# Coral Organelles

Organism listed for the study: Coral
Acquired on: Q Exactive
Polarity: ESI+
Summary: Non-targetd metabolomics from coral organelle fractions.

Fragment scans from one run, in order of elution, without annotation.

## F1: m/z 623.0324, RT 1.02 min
540.0066 <100.0>
623.0343 <96.9>
455.9852 <37.5>
477.9895 <31.6>
393.9753 <21.4>
541.0156 <21.1>
558.0095 <21.1>
475.9874 <17.7>
415.9730 <11.4>
274.9300 <9.5>
455.9529 <8.8>
247.9283 <8.4>
289.9411 <8.4>
307.9252 <7.6>
292.9219 <7.5>
457.9777 <7.2>
413.9544 <7.0>
269.9356 <6.0>
475.9303 <6.0>
521.1418 <6.0>
411.9814 <5.9>
123.9934 <5.8>
359.0294 <5.8>
560.0348 <5.7>
542.0322 <5.4>
539.9090 <5.3>
267.9457 <5.2>
311.9412 <5.1>
245.9308 <4.9>

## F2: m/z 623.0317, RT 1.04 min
540.0052 <100.0>
623.0322 <96.9>
477.9882 <37.7>
558.0162 <34.7>
475.9942 <22.9>
393.9690 <22.4>
455.9875 <19.5>
415.9712 <14.8>
413.9758 <12.5>
331.9527 <12.2>
541.0099 <11.9>
351.9580 <8.9>
289.9414 <6.3>
457.9803 <6.2>
478.9851 <5.5>
290.9248 <4.8>
291.9361 <4.6>
559.0237 <4.5>
333.9476 <4.1>
353.9577 <4.1>
416.9610 <4.0>
287.9480 <4.0>
395.9669 <3.7>

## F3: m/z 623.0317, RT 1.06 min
623.0314 <100.0>
540.0052 <97.7>
477.9897 <37.0>
558.0170 <31.7>
475.9928 <20.4>
393.9690 <19.2>
455.9868 <18.7>
413.9762 <13.8>
541.0079 <13.8>
415.9716 <13.4>
331.9534 <11.5>
289.9434 <6.8>
351.9588 <6.6>
457.9828 <6.5>
353.9555 <5.3>
559.0182 <4.3>
478.9884 <3.9>
287.9473 <3.8>
290.9297 <3.7>
395.9680 <3.7>

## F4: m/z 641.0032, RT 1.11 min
602.0257 <100.0>
603.0290 <13.2>
641.0011 <13.2>
582.0095 <6.2>
378.9844 <5.4>
393.9638 <4.5>

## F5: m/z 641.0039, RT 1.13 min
602.0228 <100.0>
640.9971 <17.9>
603.0304 <16.1>
582.0089 <11.2>
455.9778 <6.4>
622.0267 <5.8>
372.9639 <5.3>
619.9860 <5.3>
601.8923 <5.2>
331.9917 <5.0>
540.0097 <4.9>

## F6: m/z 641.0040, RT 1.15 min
602.0251 <100.0>
603.0187 <19.1>
603.0460 <15.9>
582.0121 <15.6>
519.9924 <8.9>
641.0084 <8.3>
619.9471 <7.7>
517.9952 <7.6>
637.9512 <6.4>
433.9248 <5.3>
622.0449 <5.2>
455.9941 <4.9>
408.9757 <4.6>
563.0364 <4.4>
477.9711 <4.2>
563.0007 <4.2>
396.9585 <4.2>
601.0318 <4.2>

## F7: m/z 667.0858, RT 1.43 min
622.0307 <100.0>
623.0293 <22.3>
540.0049 <18.3>
602.0232 <8.7>
622.9818 <7.3>
415.9705 <6.6>
557.9722 <6.4>
650.1636 <4.7>
658.0182 <4.6>
451.1508 <4.2>
582.0214 <4.2>
457.9894 <3.9>
248.9870 <3.9>
456.0006 <3.8>
624.0236 <3.8>
311.1891 <3.5>
548.2121 <3.4>
478.9871 <3.3>
167.0487 <3.2>
603.0198 <3.2>
447.7838 <3.1>
540.0842 <3.1>
244.9936 <3.1>

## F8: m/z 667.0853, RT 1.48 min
622.0298 <100.0>
623.0354 <20.3>
540.0025 <15.0>
602.0313 <8.2>
557.9996 <5.0>
621.9432 <3.8>
508.9312 <3.4>
623.9187 <3.1>

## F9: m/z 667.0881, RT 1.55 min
622.0294 <100.0>
623.0399 <13.7>
539.9996 <10.0>
477.9842 <5.7>
393.9644 <5.2>
495.0114 <3.8>
125.9853 <3.6>
227.9877 <3.1>

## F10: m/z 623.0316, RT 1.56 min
540.0063 <100.0>
623.0324 <91.9>
477.9892 <37.5>
558.0166 <31.2>
393.9693 <23.4>
475.9944 <23.3>
455.9874 <20.7>
415.9715 <16.6>
413.9767 <14.1>
541.0085 <12.5>
331.9543 <12.2>
351.9588 <10.5>
289.9432 <7.6>
353.9564 <6.8>
457.9827 <6.3>
125.9916 <5.0>
559.0178 <5.0>
329.9570 <5.0>
478.9861 <4.8>
373.9638 <4.8>
395.9655 <4.5>
287.9477 <4.4>
333.9481 <4.4>
269.9371 <4.4>
291.9391 <4.3>
290.9264 <4.3>
391.9737 <3.8>
311.9455 <3.8>

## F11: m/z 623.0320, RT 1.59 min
540.0065 <100.0>
623.0320 <94.2>
477.9885 <38.0>
558.0170 <35.5>
475.9937 <24.7>
393.9695 <20.9>
455.9871 <20.1>
413.9773 <15.2>
415.9711 <14.2>
331.9540 <13.1>
541.0088 <12.7>
289.9448 <8.6>
351.9599 <8.4>
457.9821 <7.9>
353.9557 <5.6>
478.9869 <4.8>
290.9280 <4.5>
373.9644 <4.5>
291.9383 <4.2>
329.9559 <4.2>
269.9370 <3.8>
395.9672 <3.8>
311.9499 <3.6>
559.0220 <3.6>

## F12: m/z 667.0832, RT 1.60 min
622.0302 <100.0>
623.0305 <18.1>
540.0087 <10.4>
602.0269 <7.6>
624.0231 <3.8>
455.9917 <3.3>

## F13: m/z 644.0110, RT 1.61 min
602.0239 <100.0>
644.0138 <55.1>
603.0254 <23.0>
517.9965 <20.4>
582.0098 <20.2>
562.0168 <17.0>
637.9686 <13.1>
639.9786 <11.6>
604.0515 <9.4>
455.9916 <9.2>
539.9887 <7.4>
617.9709 <7.0>
393.9726 <6.6>
602.9413 <6.4>
290.9770 <6.0>
391.9647 <5.9>
453.9789 <5.9>
583.0571 <5.9>
520.0035 <5.8>
373.9547 <5.7>
392.9771 <5.6>
521.4518 <5.6>
328.0301 <5.5>
397.9544 <5.4>
246.9219 <5.3>
287.9887 <5.3>
332.9159 <5.3>
526.6740 <5.3>
269.9396 <5.1>
458.9238 <5.1>
245.9348 <4.9>
480.0101 <4.9>
538.0089 <4.9>
189.9622 <4.8>
479.9358 <4.8>
529.0470 <4.8>

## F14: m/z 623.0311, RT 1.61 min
540.0056 <100.0>
623.0318 <93.8>
477.9896 <38.3>
558.0164 <32.0>
475.9937 <20.9>
455.9865 <20.8>
393.9704 <20.3>
415.9708 <16.2>
413.9763 <13.3>
331.9532 <12.4>
541.0074 <11.4>
351.9579 <8.8>
457.9821 <7.2>
289.9417 <7.0>
329.9565 <5.1>
290.9276 <5.0>
478.9856 <4.9>
287.9476 <4.7>
559.0182 <4.5>
353.9553 <4.4>
373.9650 <4.2>
352.9438 <3.8>
291.9366 <3.7>
269.9363 <3.6>

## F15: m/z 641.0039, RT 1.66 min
602.0232 <100.0>
603.0271 <16.7>
539.9882 <9.2>
582.0120 <8.0>
637.9797 <7.7>
602.9009 <5.6>
518.0021 <5.4>
477.9978 <5.2>
247.0564 <4.4>
622.0263 <4.4>
279.9843 <4.3>
240.9077 <4.1>
562.0144 <3.9>
368.9626 <3.8>
180.0975 <3.7>
501.9996 <3.5>
288.9373 <3.5>

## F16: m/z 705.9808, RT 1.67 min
644.0053 <100.0>
602.0216 <56.2>
705.9848 <37.6>
685.9651 <20.2>
645.0087 <19.1>
622.0331 <11.8>
540.0024 <11.7>
582.0211 <11.4>
289.9373 <7.5>
643.8502 <7.4>
645.6513 <6.5>
489.8361 <6.0>
641.5009 <5.9>
383.0608 <5.8>
525.1317 <5.8>
492.8838 <5.6>
603.0519 <5.6>
361.8141 <5.5>

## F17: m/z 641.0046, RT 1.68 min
602.0248 <100.0>
603.0178 <13.3>
518.0067 <8.0>
540.0017 <6.8>
519.9990 <6.2>
581.9992 <5.2>
455.9826 <5.0>
641.0009 <4.3>
291.0539 <3.9>
539.9354 <3.8>
531.7070 <3.7>
637.9572 <3.7>
602.9348 <3.6>
601.8864 <3.6>
542.0158 <3.4>
624.9962 <3.4>
604.0689 <3.3>
605.0248 <3.3>
541.0012 <3.2>
553.8019 <3.2>

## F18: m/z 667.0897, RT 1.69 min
622.0287 <100.0>
623.0309 <20.9>
540.0078 <11.9>
602.0224 <7.6>
621.9470 <7.0>
477.9829 <6.6>
602.0654 <3.8>
274.9958 <3.6>
415.9659 <3.5>
434.8062 <3.4>

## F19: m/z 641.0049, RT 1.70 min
602.0248 <100.0>
603.0278 <17.6>
641.0051 <15.9>
518.0185 <11.1>
582.0262 <8.7>
602.9954 <8.6>
637.9816 <6.6>
520.0032 <5.4>
601.9531 <5.0>
581.9433 <4.8>
601.9132 <4.7>
477.9701 <4.3>
474.9096 <4.1>

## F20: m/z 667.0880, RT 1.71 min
622.0289 <100.0>
623.0372 <19.0>
621.9532 <11.5>
602.0284 <8.7>
477.9960 <6.5>
540.0133 <6.2>
376.7897 <4.8>
391.9601 <4.5>
479.0008 <4.1>
267.0543 <4.0>
506.9292 <3.7>
540.1013 <3.7>
582.9897 <3.6>
622.9230 <3.6>
459.9355 <3.5>
453.9862 <3.4>
532.7595 <3.4>
287.9463 <3.3>
456.0012 <3.2>

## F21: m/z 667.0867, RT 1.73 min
622.0287 <100.0>
623.0314 <14.3>
540.0010 <12.9>
477.9946 <6.3>
207.9845 <4.4>
558.0154 <4.2>
206.9646 <3.7>
393.9851 <3.6>
394.9743 <3.4>
235.9627 <3.3>
603.0190 <3.3>
621.9249 <3.0>

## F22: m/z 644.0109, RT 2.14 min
602.0273 <100.0>
644.0110 <52.9>
582.0120 <16.9>
637.9846 <10.6>
603.0099 <9.2>
414.9694 <8.0>
501.9930 <7.9>
583.0174 <7.9>
622.0447 <7.9>
641.5122 <7.7>
562.0038 <7.5>
619.9608 <7.1>
455.9860 <6.3>
291.0801 <6.1>
204.0802 <5.7>
227.9605 <5.7>
601.9039 <5.6>
604.0287 <5.5>
358.9504 <5.1>
448.9339 <5.1>
408.9068 <5.0>
560.9695 <5.0>
535.9365 <4.9>
517.9371 <4.7>
574.0481 <4.5>
332.9518 <4.4>
638.9823 <4.4>
461.0012 <4.3>

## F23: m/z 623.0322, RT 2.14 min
540.0055 <100.0>
623.0320 <90.4>
477.9893 <40.3>
558.0161 <34.9>
475.9922 <22.8>
393.9701 <22.1>
455.9879 <18.0>
415.9720 <14.5>
413.9762 <13.7>
541.0096 <13.6>
331.9523 <10.7>
351.9584 <8.0>
289.9420 <7.1>
457.9857 <6.3>
291.9398 <5.5>
353.9554 <5.4>
373.9651 <4.6>
395.9648 <4.6>
559.0176 <4.4>
290.9268 <4.3>
269.9365 <4.3>
478.9816 <4.2>
329.9569 <3.6>
287.9486 <3.6>

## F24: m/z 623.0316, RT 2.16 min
540.0056 <100.0>
623.0317 <95.6>
477.9895 <36.9>
558.0161 <33.4>
393.9704 <21.7>
475.9937 <20.5>
455.9876 <19.7>
413.9769 <16.9>
415.9718 <15.0>
541.0090 <12.7>
331.9527 <11.6>
351.9604 <8.3>
457.9818 <6.9>
289.9421 <6.8>
353.9543 <5.3>
478.9822 <5.2>
290.9267 <5.2>
291.9379 <4.7>
333.9515 <4.2>
287.9474 <4.1>
395.9646 <4.0>
559.0178 <3.9>
269.9379 <3.8>
125.9921 <3.8>

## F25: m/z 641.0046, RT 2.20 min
602.0250 <100.0>
603.0209 <12.6>
540.0065 <9.2>
518.0021 <6.3>
641.0107 <5.9>
601.9473 <5.4>
604.0382 <4.4>
538.0102 <4.3>
601.8622 <4.2>
100.0003 <4.1>
373.9702 <4.1>
326.6951 <3.9>
520.9890 <3.7>
475.0382 <3.6>
562.0165 <3.5>
323.9412 <3.4>
300.8958 <3.3>
499.9637 <3.3>
582.0119 <3.3>

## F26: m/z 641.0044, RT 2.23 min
602.0230 <100.0>
641.0001 <38.0>
603.0557 <16.8>
603.0073 <15.0>
582.0276 <14.6>
477.9809 <10.5>
518.0014 <8.6>
455.9869 <8.2>
562.0216 <7.6>
601.9497 <7.3>
140.0152 <6.8>
540.0106 <6.6>
475.7071 <6.5>
258.1902 <6.1>
637.9814 <5.9>
312.9450 <5.8>
455.9454 <5.7>
308.8906 <5.4>

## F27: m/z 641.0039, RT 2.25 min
602.0227 <100.0>
603.0287 <17.3>
582.0198 <10.9>
640.9977 <9.7>
517.9952 <5.4>
541.9985 <5.0>
415.9637 <4.5>
604.0312 <4.1>
637.9746 <4.1>
622.0319 <3.5>
541.0955 <3.4>
621.9731 <3.3>
191.9620 <3.3>
393.9612 <3.3>
542.9980 <3.2>
619.9722 <3.2>
328.0017 <3.1>
123.1194 <3.1>
353.9591 <3.0>

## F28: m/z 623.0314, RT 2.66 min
540.0055 <100.0>
623.0315 <83.6>
477.9887 <37.9>
558.0170 <33.2>
393.9703 <22.1>
475.9928 <20.5>
455.9875 <20.2>
413.9781 <16.5>
415.9697 <13.4>
541.0077 <12.1>
331.9539 <12.1>
351.9599 <7.7>
289.9440 <7.1>
457.9837 <6.7>
478.9883 <5.5>
353.9557 <5.3>
395.9651 <4.7>
290.9273 <4.6>
291.9378 <4.4>
287.9482 <4.3>
416.9607 <4.2>
329.9580 <4.1>
559.0198 <3.9>
269.9361 <3.8>
309.9515 <3.8>
311.9484 <3.6>
333.9500 <3.6>
373.9639 <3.5>
125.9918 <3.4>
349.9636 <3.2>

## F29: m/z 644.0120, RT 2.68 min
602.0275 <100.0>
518.0201 <12.4>
373.9631 <11.5>
582.0100 <10.8>
622.0150 <10.6>
542.0253 <9.6>
617.9753 <8.7>
538.0319 <8.2>
603.0397 <7.5>
637.9523 <7.3>
620.9976 <7.1>
191.9600 <6.9>
521.9786 <6.7>
597.9750 <6.6>
264.9806 <6.4>
519.9990 <6.4>
604.0327 <6.3>
456.0042 <6.0>
311.9329 <5.9>
230.9275 <5.8>
628.3621 <5.8>
364.8962 <5.7>
639.9852 <5.7>
391.9802 <5.6>
457.4128 <5.3>
214.9873 <5.2>
254.9327 <5.0>
358.8672 <5.0>
552.0076 <5.0>
349.9669 <4.9>
249.9660 <4.8>
379.2298 <4.7>
641.0104 <4.7>

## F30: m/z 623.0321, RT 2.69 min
623.0300 <100.0>
540.0038 <95.6>
477.9857 <37.7>
558.0135 <35.8>
455.9832 <22.2>
475.9904 <21.4>
393.9670 <20.6>
413.9731 <13.3>
541.0056 <12.3>
415.9693 <11.9>
331.9516 <11.7>
351.9551 <9.0>
457.9772 <5.6>
289.9392 <5.5>
353.9550 <4.7>
478.9902 <4.7>
373.9621 <4.5>
559.0175 <4.4>
269.9329 <4.3>
287.9454 <4.2>
395.9643 <3.7>
125.9896 <3.7>
329.9548 <3.6>

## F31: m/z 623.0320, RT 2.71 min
540.0057 <100.0>
623.0312 <90.6>
477.9898 <40.8>
558.0175 <31.6>
455.9874 <23.0>
475.9930 <21.4>
393.9707 <21.2>
413.9760 <17.0>
415.9724 <15.0>
541.0095 <12.0>
331.9531 <9.2>
289.9429 <7.9>
351.9602 <7.3>
457.9845 <6.8>
395.9660 <5.3>
333.9474 <4.7>
353.9555 <4.5>
291.9373 <4.4>
391.9707 <4.3>
329.9568 <4.2>
478.9852 <4.2>
352.9415 <3.9>
373.9643 <3.9>
290.9262 <3.8>
269.9379 <3.7>
309.9520 <3.7>
287.9479 <3.7>
204.9745 <3.6>
559.0165 <3.6>
311.9450 <3.6>
125.9922 <3.2>

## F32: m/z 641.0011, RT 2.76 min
602.0355 <100.0>
582.0215 <13.2>
603.0179 <12.0>
604.0452 <9.0>
638.0126 <7.0>
408.0144 <6.8>
539.9993 <6.3>
538.0102 <5.8>
561.9999 <5.8>
601.8210 <5.7>
509.9149 <5.5>
541.0025 <5.3>
395.0060 <5.2>

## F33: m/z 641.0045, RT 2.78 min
602.0247 <100.0>
603.0229 <14.2>
582.0236 <12.8>
637.9818 <10.2>
641.0049 <7.5>
601.9169 <5.6>
478.0005 <4.9>
519.0186 <4.8>
185.0610 <4.5>
562.0181 <4.0>
393.9933 <3.9>
492.8945 <3.7>
228.9713 <3.6>
250.1376 <3.5>
430.0291 <3.4>
540.0082 <3.4>
619.8397 <3.4>
519.9885 <3.3>
583.9704 <3.3>

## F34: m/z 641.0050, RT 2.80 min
602.0174 <100.0>
603.0325 <19.9>
641.0062 <13.0>
540.0043 <12.4>
582.0197 <7.0>
393.9808 <6.9>
517.9985 <6.7>
450.9703 <5.7>
597.2710 <5.7>
287.9590 <5.6>
622.0335 <5.6>
394.0086 <5.5>
538.0356 <5.5>
520.0104 <5.3>
619.9602 <5.2>
302.1240 <4.9>
357.0960 <4.9>
557.6700 <4.9>
285.1121 <4.8>
326.8455 <4.7>
476.8938 <4.7>
527.6896 <4.7>
634.0568 <4.7>
447.7435 <4.6>
521.0031 <4.6>
421.4143 <4.4>
331.9600 <4.3>
400.0956 <4.3>

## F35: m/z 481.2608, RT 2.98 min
481.2608 <100.0>
263.1704 <6.5>
168.9547 <5.8>
371.1134 <5.4>
171.9896 <5.1>
236.0268 <5.1>
289.1082 <5.1>
214.8746 <4.9>
164.9277 <4.7>
419.0023 <4.7>
288.1765 <4.6>
207.1415 <4.5>
282.9282 <4.5>
98.0586 <4.3>
314.9352 <4.3>
280.9216 <4.2>
145.9683 <4.1>

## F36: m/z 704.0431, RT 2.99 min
644.0082 <100.0>
602.0230 <42.9>
622.0355 <12.6>
645.0031 <8.7>
195.1161 <7.3>
685.9787 <7.1>
444.9254 <6.5>
621.9783 <6.5>
164.9337 <6.4>
435.9819 <6.3>
639.9555 <6.1>
364.0782 <6.0>
426.1710 <5.5>
485.8811 <5.4>

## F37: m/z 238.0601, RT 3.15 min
159.0640 <100.0>
98.9749 <14.1>
181.0492 <13.9>
160.0709 <11.0>
116.9851 <5.8>
234.0336 <5.3>
99.0450 <5.2>
173.0120 <5.2>
134.9991 <4.6>
236.1292 <4.0>
231.0531 <3.9>
191.0029 <3.2>
195.0100 <3.2>
190.1583 <3.1>
149.0017 <3.1>

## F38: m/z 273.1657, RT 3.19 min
273.1646 <100.0>
254.2458 <12.7>
217.0667 <7.5>
164.9919 <7.2>
125.0987 <7.0>
257.1126 <6.3>
261.0674 <6.3>
156.0899 <5.8>
98.9687 <5.3>

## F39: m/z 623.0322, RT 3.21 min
540.0056 <100.0>
623.0311 <89.1>
477.9875 <41.2>
558.0162 <33.3>
393.9687 <26.1>
475.9931 <20.9>
455.9865 <20.6>
413.9757 <16.1>
415.9711 <14.5>
331.9535 <13.3>
541.0067 <11.5>
351.9602 <10.2>
289.9420 <7.3>
457.9828 <6.1>
353.9540 <5.7>
478.9911 <5.7>
287.9476 <5.0>
373.9642 <4.9>
290.9285 <4.7>
269.9370 <4.6>
395.9639 <4.5>
559.0211 <4.1>
333.9480 <3.8>
329.9565 <3.7>
291.9366 <3.5>
391.9746 <3.4>
309.9503 <3.3>
349.9631 <3.3>
352.9477 <3.3>

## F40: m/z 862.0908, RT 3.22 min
241.0688 <100.0>
181.0460 <28.9>
644.0208 <17.3>
159.0641 <14.5>
839.2896 <5.6>
242.0672 <5.5>
622.0499 <4.5>
233.0298 <4.3>
522.4713 <4.3>
549.7095 <4.2>
241.1079 <4.0>
780.7531 <3.8>
680.3100 <3.7>
643.9394 <3.5>
686.9490 <3.5>
860.0436 <3.5>
258.0963 <3.5>
606.6858 <3.4>
456.2958 <3.3>
373.1056 <3.3>
578.9347 <3.3>
136.0555 <3.2>
407.0337 <3.1>
